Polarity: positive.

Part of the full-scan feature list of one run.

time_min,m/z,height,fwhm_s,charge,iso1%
5.11,127.039,1.0e1,2,-,-
5.12,479.115,1.4e1,2,-,-
5.12,158.001,2.9e1,5,-,-
5.13,177.054,2.5e1,5,-,-
5.13,139.982,9.1e0,4,-,-
5.14,552.250,3.6e1,5,-,-
5.14,401.149,1.4e1,5,-,-
5.15,787.197,5.2e1,3,-,-
5.16,594.271,4.7e1,5,-,-
5.16,100.509,1.3e1,18,-,-
5.17,640.183,2.1e1,4,-,-
5.18,186.955,3.6e1,9,-,-
5.18,112.014,2.2e1,7,-,-
5.18,110.022,1.7e1,6,-,-
5.20,800.180,3.7e1,3,-,-
5.21,601.182,2.5e1,3,-,-
5.21,169.975,1.2e1,9,-,-
5.22,186.959,3.5e1,9,-,-
5.22,786.710,1.4e1,3,-,-
5.22,112.959,1.2e1,4,-,-
5.23,111.986,2.2e1,10,-,-
5.23,433.105,2.1e1,4,-,-
5.23,159.959,1.0e1,4,-,-
5.24,401.162,3.9e1,4,-,-
5.24,778.248,3.1e1,3,-,-
5.24,351.075,2.2e1,4,-,-
5.24,452.000,2.0e1,6,-,-
5.24,154.995,1.6e1,4,-,-
5.24,241.882,1.0e1,4,-,-
5.26,105.035,3.1e1,3,-,-
5.26,749.367,1.1e1,3,-,-
5.27,100.506,1.0e1,8,-,-
5.28,875.177,3.2e1,5,-,-
5.28,112.018,2.1e1,4,-,-
5.28,383.135,1.1e1,4,-,-
5.29,111.988,2.2e1,10,-,-
5.29,102.015,1.0e1,7,-,-
5.29,802.187,1.5e1,4,-,-
5.29,156.968,9.7e0,3,-,-
5.30,831.197,2.8e1,4,-,-
5.31,757.190,6.2e1,2,1,52
5.31,1041.160,2.6e1,2,-,-
5.31,332.080,1.4e1,6,-,-
5.32,588.072,6.2e1,4,-,-
5.33,469.039,2.5e1,6,-,-
5.33,112.013,1.7e1,4,-,-
5.34,821.228,2.1e1,4,-,-
5.34,507.106,3.9e1,2,-,-
5.34,763.384,2.1e1,3,-,-
5.34,211.098,1.5e1,4,-,-
5.36,195.141,5.9e1,3,-,-
5.36,520.221,2.6e1,3,-,-
5.36,993.272,2.4e1,4,-,-
5.36,772.257,1.0e1,5,-,-
5.38,114.972,1.4e1,6,-,-
5.38,159.965,1.1e1,8,-,-
5.41,186.958,3.3e1,4,-,-
5.41,341.132,1.1e1,5,-,-
5.41,182.984,1.0e1,3,-,-
5.44,130.008,1.7e1,23,-,-
5.44,347.077,1.6e1,4,-,-
5.44,684.194,1.3e1,3,-,-
5.45,112.016,2.2e1,10,-,-
5.45,149.026,1.5e1,3,-,-
5.45,772.221,1.2e1,4,-,-
5.47,719.227,5.9e1,4,-,-
5.47,115.968,1.7e1,6,-,-
5.47,422.089,1.5e1,3,-,-
5.48,159.963,9.1e0,4,-,-
5.49,171.994,1.5e1,4,-,-
5.50,509.133,2.6e1,5,-,-
5.50,111.985,2.4e1,10,-,-
5.50,169.978,1.9e1,7,-,-
5.50,158.002,2.8e1,4,-,-
5.50,143.961,1.1e1,7,-,-
5.51,773.233,2.4e1,3,-,-
5.51,829.220,1.7e1,5,-,-
5.51,859.227,1.3e1,2,-,-
5.52,128.955,5.2e1,3,-,-
5.52,963.252,4.2e1,3,-,-
5.52,145.928,1.4e1,3,-,-
5.53,100.508,1.1e1,7,-,-
5.54,714.193,3.3e1,4,-,-
5.54,641.177,1.1e1,2,-,-
5.55,158.005,2.6e1,6,-,-
5.55,110.016,2.1e1,4,-,-
5.55,772.216,1.5e1,4,-,-
5.56,159.967,1.5e1,4,-,-
5.56,715.183,4.7e1,5,1,53
5.56,987.469,1.1e1,6,-,-
5.57,802.210,4.3e1,3,-,-
5.57,836.264,2.9e1,2,-,-
5.58,112.017,2.8e1,5,-,-
5.59,595.288,5.9e1,3,-,-
5.61,186.956,4.2e1,8,-,-
5.61,154.994,1.2e1,5,-,-
5.63,115.964,1.6e1,10,-,-
5.63,143.040,9.2e0,4,-,-
5.65,720.228,4.5e1,4,-,-
5.65,171.993,1.6e1,4,-,-
5.65,112.958,1.5e1,5,-,-
5.66,158.001,3.7e1,10,-,-
5.67,110.021,1.9e1,7,-,-
5.67,102.016,1.4e1,5,-,-
5.67,111.982,2.4e1,6,-,-
5.67,112.014,2.0e1,8,-,-
5.70,815.190,2.3e1,4,-,-
5.72,100.510,1.1e1,11,-,-
5.72,186.956,3.9e1,5,-,-
5.72,742.186,2.1e1,3,-,-
5.72,171.997,1.3e1,4,-,-
5.72,979.267,1.1e1,3,-,-
5.73,141.960,4.6e1,44,-,-
5.74,110.018,1.9e1,15,-,-
5.75,772.227,4.3e1,4,-,-
5.76,285.173,2.5e1,7,-,-
5.76,145.931,1.3e1,8,-,-
5.77,113.966,5.4e1,7,-,-
5.78,493.122,2.2e1,7,-,-
5.78,330.069,3.5e1,4,-,-
5.79,413.034,3.8e1,3,-,-
5.82,130.008,1.1e1,4,-,-
5.83,171.994,1.6e1,2,-,-
5.83,111.984,2.9e1,5,-,-
5.84,219.104,6.1e1,3,-,-
5.88,227.023,3.3e1,3,-,-
5.88,115.967,1.6e1,6,-,-
5.89,112.015,2.4e1,13,-,-
5.91,775.202,3.9e1,4,-,-
5.91,831.224,3.4e1,3,-,-
5.93,121.028,2.6e1,3,-,-
5.94,527.152,4.0e1,4,-,-
5.94,1051.966,1.5e1,5,-,-
5.94,1027.291,1.9e1,4,-,-
5.94,137.060,1.4e1,3,-,-
5.95,340.123,4.3e1,3,-,-
5.96,112.961,1.1e1,4,-,-
5.97,1463.588,4.3e1,3,-,-
5.97,1024.880,1.2e1,4,-,-
5.98,687.170,2.8e1,3,-,-
5.98,130.007,1.7e1,6,-,-
5.99,1137.279,2.2e1,3,-,-
5.99,102.013,1.4e1,6,-,-
6.00,687.183,2.9e1,5,-,-
6.02,100.507,1.3e1,5,-,-
6.03,141.961,4.4e1,6,-,-
6.03,111.520,9.1e0,5,-,-
6.05,114.973,1.5e1,5,-,-
6.05,469.111,6.1e1,3,-,-
6.05,111.985,3.0e1,7,-,-
6.05,110.016,1.5e1,4,-,-
6.05,117.933,9.3e0,5,-,-
6.06,631.159,3.7e1,3,-,-
6.07,112.015,2.4e1,6,-,-
6.08,112.960,1.6e1,3,-,-
6.08,557.172,1.5e1,3,-,-
6.08,971.279,1.2e1,3,-,-
6.09,827.260,1.3e1,4,-,-
6.10,171.995,1.4e1,10,-,-
6.11,527.157,4.7e1,5,-,-
6.11,115.965,2.6e1,9,-,-
6.11,154.991,2.0e1,4,-,-
6.11,493.128,1.5e1,4,-,-
6.11,159.968,1.5e1,8,-,-
6.11,332.080,1.0e1,4,-,-
6.13,114.968,1.1e1,8,-,-
6.14,158.004,2.7e1,8,-,-
6.15,102.012,1.1e1,8,-,-
6.16,715.199,1.3e1,4,-,-
6.16,139.993,1.3e1,5,-,-
6.16,343.117,1.1e1,4,-,-
6.20,156.966,1.9e1,7,-,-
6.21,115.964,1.6e1,6,-,-
6.21,111.519,1.2e1,4,-,-
6.22,478.144,2.8e1,4,-,-
6.24,659.205,4.2e1,4,-,-
6.24,342.314,3.9e1,4,-,-
6.24,824.332,2.0e1,3,-,-
6.24,139.988,1.5e1,5,-,-
6.25,643.162,2.3e1,3,-,-
6.27,186.958,5.6e1,10,-,-
6.27,115.968,2.1e1,5,-,-
6.28,145.937,1.4e1,5,-,-
6.29,479.133,1.2e1,4,-,-
6.30,509.144,3.6e1,4,-,-
6.31,209.152,1.3e1,4,-,-
6.32,179.143,4.0e1,3,-,-
6.32,161.134,2.9e1,3,-,-
6.33,141.962,4.0e1,8,-,-
6.33,171.993,1.6e1,7,-,-
6.33,112.958,1.3e1,5,-,-
6.33,156.965,1.4e1,4,-,-
6.34,613.157,4.1e1,3,-,-
6.36,110.017,2.2e1,9,-,-
6.36,159.965,1.8e1,2,-,-
6.37,442.255,2.3e1,4,-,-
6.37,130.009,2.0e1,4,-,-
6.38,457.108,2.9e1,4,-,-
6.38,479.152,1.7e1,3,-,-
6.39,102.013,1.5e1,10,-,-
